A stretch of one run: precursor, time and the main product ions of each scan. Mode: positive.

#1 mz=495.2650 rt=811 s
strong (>30%): 413.266
medium (5-30%): 495.268
weak (<5%): 301.139

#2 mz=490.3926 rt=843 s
strong (>30%): 100.113 371.242 490.395
medium (5-30%): 88.115 204.981 455.332
weak (<5%): 83.086

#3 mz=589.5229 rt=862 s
strong (>30%): 59.062 413.264 529.141 529.220 589.524
medium (5-30%): 88.112 470.346 470.369

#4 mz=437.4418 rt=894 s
strong (>30%): 256.963
medium (5-30%): 88.113 149.022 274.973 316.900 316.979 357.151 377.005 377.158 377.249 420.313
weak (<5%): 272.974 377.211 392.273

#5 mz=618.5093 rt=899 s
strong (>30%): 88.112 618.517
medium (5-30%): 228.272 413.267

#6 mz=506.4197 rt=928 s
strong (>30%): 116.143 506.414
medium (5-30%): 88.112 102.131
weak (<5%): 149.043

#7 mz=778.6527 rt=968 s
strong (>30%): 743.620 778.658
medium (5-30%): 221.047 237.043 473.329 479.304 491.341 725.620 761.630
weak (<5%): 116.143 239.060 461.288 489.321 731.586

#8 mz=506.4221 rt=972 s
strong (>30%): 116.144
medium (5-30%): 88.112 256.999

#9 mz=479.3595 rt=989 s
strong (>30%): 88.113
medium (5-30%): 89.116
weak (<5%): 377.018

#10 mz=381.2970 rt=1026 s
strong (>30%): 381.295
medium (5-30%): 102.129 103.132 260.959 278.971 280.099 320.944
weak (<5%): 88.112 172.943 218.919 279.076 279.092 321.201 364.302

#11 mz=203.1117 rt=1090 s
strong (>30%): 82.999 101.009 143.021 143.055
medium (5-30%): 111.004 119.020 151.071 161.032 161.046 161.066 169.062
weak (<5%): 125.021 185.095 188.131

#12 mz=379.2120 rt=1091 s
strong (>30%): 214.953
medium (5-30%): 149.022 172.943 198.957 216.948 232.964 256.963 257.000 257.968 258.936 258.961 274.976 275.013 319.021

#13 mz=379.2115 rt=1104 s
strong (>30%): 214.953
medium (5-30%): 149.024 154.931 172.943 196.945 232.964 256.966 257.000 258.954 274.972 275.011 276.966 319.000
weak (<5%): 257.967

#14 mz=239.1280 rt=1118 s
strong (>30%): 105.034 163.075
medium (5-30%): 59.053 77.040 82.998 98.976 100.972 118.925 123.044 136.929 154.932 178.985 212.941 220.948

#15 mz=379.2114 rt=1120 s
strong (>30%): 214.953
medium (5-30%): 149.023 172.943 196.943 232.963 256.964 256.998 258.958 274.976 275.007 276.973 319.002 336.988
weak (<5%): 276.956

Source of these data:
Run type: pooled QC
Data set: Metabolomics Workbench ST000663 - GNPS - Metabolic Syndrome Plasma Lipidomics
